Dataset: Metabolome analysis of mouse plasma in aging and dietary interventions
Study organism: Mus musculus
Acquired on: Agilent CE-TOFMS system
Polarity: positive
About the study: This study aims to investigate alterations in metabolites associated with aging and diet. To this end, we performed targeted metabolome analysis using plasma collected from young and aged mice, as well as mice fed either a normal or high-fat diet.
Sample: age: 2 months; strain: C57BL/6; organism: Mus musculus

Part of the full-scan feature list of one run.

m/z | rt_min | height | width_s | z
66.305 | 7.79 | 6.9e3 | 7 | -
116.997 | 7.79 | 4.4e3 | 15 | -
69.000 | 7.81 | 5.0e3 | 9 | -
425.220 | 7.82 | 6.3e3 | 9 | -
68.023 | 7.83 | 4.0e3 | 11 | -
457.353 | 7.83 | 2.7e3 | 18 | -
66.804 | 7.86 | 3.8e3 | 5 | -
425.213 | 7.87 | 6.2e3 | 7 | -
116.986 | 7.87 | 4.0e3 | 4 | -
66.728 | 7.87 | 3.9e3 | 10 | -
66.230 | 7.88 | 8.0e3 | 7 | -
67.190 | 7.88 | 3.2e3 | 6 | -
68.018 | 7.92 | 3.8e3 | 7 | -
111.991 | 7.94 | 1.1e4 | 2 | -
195.018 | 7.94 | 8.8e3 | 3 | -
149.116 | 7.94 | 6.0e3 | 4 | -
130.966 | 7.94 | 5.5e3 | 2 | -
150.018 | 7.94 | 4.6e3 | 3 | -
237.070 | 7.94 | 4.5e3 | 3 | -
93.051 | 7.94 | 3.4e3 | 8 | -
121.005 | 7.95 | 3.4e3 | 7 | -
155.031 | 7.97 | 9.2e3 | 15 | -
208.985 | 7.97 | 3.6e3 | 3 | -
668.875 | 7.98 | 1.2e4 | 5 | 1
974.815 | 7.98 | 1.1e4 | 5 | 1
108.986 | 7.98 | 1.1e4 | 17 | -
125.039 | 7.98 | 9.8e3 | 3 | -
82.028 | 7.98 | 8.8e3 | 17 | -
736.865 | 7.98 | 8.7e3 | 7 | 1
940.818 | 7.98 | 8.4e3 | 7 | -
532.899 | 7.98 | 7.6e3 | 10 | -
872.841 | 7.98 | 6.6e3 | 6 | 1
252.951 | 7.98 | 6.4e3 | 3 | -
95.048 | 7.98 | 6.4e3 | 10 | -
113.023 | 7.98 | 4.8e3 | 10 | -
115.037 | 7.98 | 3.9e3 | 31 | -
53.000 | 7.98 | 3.6e3 | 7 | -
929.494 | 7.98 | 3.6e3 | 5 | -
196.963 | 7.98 | 3.5e3 | 3 | -
861.506 | 7.98 | 3.4e3 | 5 | -
884.164 | 7.98 | 3.2e3 | 6 | -
123.004 | 7.98 | 3.0e3 | 19 | -
816.180 | 7.98 | 2.9e3 | 4 | -
601.385 | 7.98 | 2.9e3 | 8 | 2
771.352 | 7.98 | 2.8e3 | 5 | 2
997.479 | 7.98 | 2.7e3 | 4 | -
264.952 | 7.98 | 2.7e3 | 10 | -
703.368 | 7.98 | 2.6e3 | 8 | -
804.846 | 7.99 | 7.6e3 | 8 | 1
952.159 | 7.99 | 3.2e3 | 5 | -
975.320 | 7.99 | 3.0e3 | 5 | 2
669.375 | 7.99 | 3.0e3 | 9 | 2
941.332 | 7.99 | 2.7e3 | 5 | -
929.829 | 7.99 | 2.6e3 | 3 | -
457.353 | 8.01 | 4.2e3 | 73 | 1
429.320 | 8.03 | 2.8e3 | 129 | 1
644.013 | 8.07 | 1.1e4 | 37 | -
267.229 | 8.07 | 6.4e3 | 43 | -
55.254 | 8.07 | 2.7e3 | 6 | -
253.215 | 8.09 | 4.4e3 | 42 | -
153.031 | 8.09 | 3.5e3 | 8 | -
425.213 | 8.11 | 1.2e4 | 13 | -
310.237 | 8.11 | 6.2e3 | 40 | -
101.020 | 8.11 | 4.2e3 | 28 | -
575.410 | 8.12 | 2.8e3 | 30 | -
225.074 | 8.13 | 3.2e3 | 38 | -
531.393 | 8.14 | 2.9e3 | 15 | -
113.019 | 8.14 | 2.8e3 | 4 | -
281.248 | 8.15 | 3.9e3 | 41 | -
338.268 | 8.16 | 3.3e3 | 39 | -
295.941 | 8.16 | 2.8e3 | 11 | -
425.220 | 8.18 | 1.2e4 | 21 | -
369.301 | 8.18 | 7.2e3 | 147 | -
413.324 | 8.18 | 5.4e3 | 183 | -
385.291 | 8.18 | 3.6e3 | 59 | -
97.172 | 8.18 | 3.6e3 | 9 | -
540.896 | 8.18 | 3.1e3 | 25 | -
608.875 | 8.19 | 4.2e3 | 25 | -
325.272 | 8.22 | 7.5e3 | 42 | -
66.404 | 8.22 | 3.9e3 | 5 | -
297.239 | 8.23 | 5.5e3 | 45 | -
66.625 | 8.25 | 3.1e3 | 7 | -
355.281 | 8.26 | 9.9e3 | 230 | -
158.089 | 8.29 | 6.4e3 | 43 | -
311.254 | 8.32 | 1.1e4 | 43 | -
85.027 | 8.35 | 1.2e4 | 43 | -
487.359 | 8.36 | 4.7e3 | 150 | -
69.054 | 8.37 | 7.4e3 | 29 | -
385.291 | 8.38 | 3.6e3 | 67 | -
426.220 | 8.38 | 3.1e3 | 56 | -
66.371 | 8.42 | 5.1e3 | 8 | -
93.024 | 8.42 | 2.8e3 | 13 | -
425.219 | 8.46 | 1.1e4 | 9 | -
122.058 | 8.47 | 5.7e3 | 499 | -
245.189 | 8.47 | 2.7e3 | 43 | -
65.743 | 8.48 | 1.1e4 | 4 | -
531.390 | 8.48 | 2.9e3 | 16 | -
66.615 | 8.49 | 4.2e3 | 3 | -
117.012 | 8.52 | 4.5e3 | 8 | -
117.017 | 8.53 | 4.5e3 | 32 | -
65.940 | 8.56 | 8.5e3 | 5 | -
162.991 | 8.56 | 3.6e3 | 9 | -
64.984 | 8.61 | 2.8e3 | 4 | -
68.021 | 8.62 | 4.4e3 | 7 | -
66.997 | 8.64 | 3.2e3 | 5 | -
67.025 | 8.64 | 3.2e3 | 7 | -
297.245 | 8.64 | 2.8e3 | 10 | -
97.170 | 8.66 | 3.7e3 | 5 | -
93.053 | 8.66 | 2.8e3 | 21 | -
69.055 | 8.67 | 7.3e3 | 6 | -
116.986 | 8.67 | 5.5e3 | 13 | -
84.962 | 8.67 | 3.0e3 | 12 | -
162.991 | 8.68 | 4.7e3 | 5 | -
107.073 | 8.68 | 3.4e3 | 18 | -
67.266 | 8.69 | 2.8e3 | 3 | -
134.997 | 8.73 | 6.4e3 | 24 | -
153.035 | 8.73 | 5.9e3 | 12 | -
162.995 | 8.73 | 4.8e3 | 20 | -
68.019 | 8.75 | 4.3e3 | 6 | -
101.008 | 8.77 | 1.1e4 | 4 | 1
203.078 | 8.77 | 1.0e4 | 4 | 1
137.032 | 8.77 | 1.0e4 | 3 | -
166.065 | 8.77 | 8.4e3 | 5 | -
163.043 | 8.77 | 4.5e3 | 4 | -
104.005 | 8.77 | 3.6e3 | 4 | -
67.030 | 8.79 | 3.0e3 | 7 | -
93.053 | 8.81 | 2.8e3 | 7 | -
151.095 | 8.84 | 4.6e3 | 10 | -
93.049 | 8.87 | 3.2e3 | 12 | -
135.023 | 8.92 | 2.7e3 | 7 | -
66.277 | 8.93 | 7.0e3 | 9 | -
97.172 | 8.94 | 6.2e3 | 90 | -
83.149 | 8.94 | 3.0e3 | 12 | -
66.437 | 8.97 | 5.9e3 | 6 | -
153.030 | 8.97 | 5.1e3 | 3 | -
66.160 | 8.98 | 1.3e4 | 16 | -
425.220 | 8.98 | 7.3e3 | 14 | -
297.239 | 8.98 | 2.7e3 | 6 | -
107.069 | 8.99 | 4.0e3 | 9 | -
66.029 | 9.02 | 8.9e3 | 3 | -
67.026 | 9.02 | 3.2e3 | 7 | -
67.238 | 9.03 | 2.8e3 | 5 | -
67.266 | 9.04 | 2.8e3 | 5 | -
66.540 | 9.06 | 4.8e3 | 5 | -
55.037 | 9.07 | 1.1e4 | 5 | -
66.253 | 9.07 | 7.7e3 | 10 | -
66.719 | 9.07 | 4.0e3 | 8 | -
107.073 | 9.07 | 3.7e3 | 8 | -
87.080 | 9.07 | 2.6e3 | 9 | -
288.254 | 9.08 | 6.6e3 | 539 | -
66.606 | 9.11 | 4.6e3 | 6 | -
66.352 | 9.13 | 6.3e3 | 3 | -
197.229 | 9.13 | 2.6e3 | 37 | -
153.034 | 9.14 | 5.1e3 | 4 | -
107.069 | 9.15 | 3.5e3 | 7 | -
117.010 | 9.15 | 2.9e3 | 35 | -
83.149 | 9.15 | 2.6e3 | 18 | -
93.050 | 9.18 | 3.7e3 | 20 | -
267.228 | 9.18 | 2.7e3 | 26 | -
425.213 | 9.21 | 6.8e3 | 5 | -
66.662 | 9.21 | 4.3e3 | 9 | -
67.237 | 9.23 | 2.9e3 | 5 | -
135.027 | 9.23 | 2.6e3 | 16 | -
65.841 | 9.28 | 1.1e4 | 6 | -
151.095 | 9.31 | 4.0e3 | 18 | -
153.035 | 9.32 | 5.4e3 | 9 | -
116.986 | 9.32 | 4.9e3 | 35 | -
151.089 | 9.33 | 3.6e3 | 7 | -
67.021 | 9.33 | 3.1e3 | 7 | -
183.211 | 9.34 | 2.6e3 | 27 | -
66.465 | 9.35 | 5.5e3 | 5 | -
66.832 | 9.36 | 3.6e3 | 5 | -
66.728 | 9.38 | 4.0e3 | 4 | -
162.991 | 9.41 | 4.7e3 | 63 | -
84.961 | 9.41 | 3.2e3 | 20 | -
93.052 | 9.43 | 3.4e3 | 26 | -
66.253 | 9.44 | 7.9e3 | 4 | -
68.017 | 9.44 | 3.8e3 | 12 | -
116.986 | 9.47 | 3.9e3 | 4 | -
107.073 | 9.47 | 3.8e3 | 8 | -
66.596 | 9.48 | 4.8e3 | 5 | -
67.294 | 9.48 | 2.7e3 | 9 | -
385.291 | 9.49 | 2.7e3 | 22 | -
151.090 | 9.52 | 4.0e3 | 12 | -
55.037 | 9.55 | 1.1e4 | 7 | -
64.980 | 9.55 | 2.6e3 | 4 | -
83.149 | 9.55 | 2.6e3 | 13 | -
66.160 | 9.56 | 1.3e4 | 19 | -
182.033 | 9.57 | 2.8e3 | 19 | -
425.220 | 9.58 | 7.1e3 | 12 | -
66.804 | 9.58 | 3.6e3 | 10 | -
297.239 | 9.58 | 2.9e3 | 28 | -
66.446 | 9.63 | 5.7e3 | 7 | -
68.024 | 9.64 | 4.1e3 | 8 | -
66.507 | 9.66 | 5.3e3 | 5 | -
153.035 | 9.68 | 5.4e3 | 7 | -
151.095 | 9.68 | 3.4e3 | 4 | -
68.068 | 9.68 | 2.7e3 | 5 | -
153.031 | 9.69 | 5.7e3 | 45 | -
67.026 | 9.71 | 3.3e3 | 5 | -
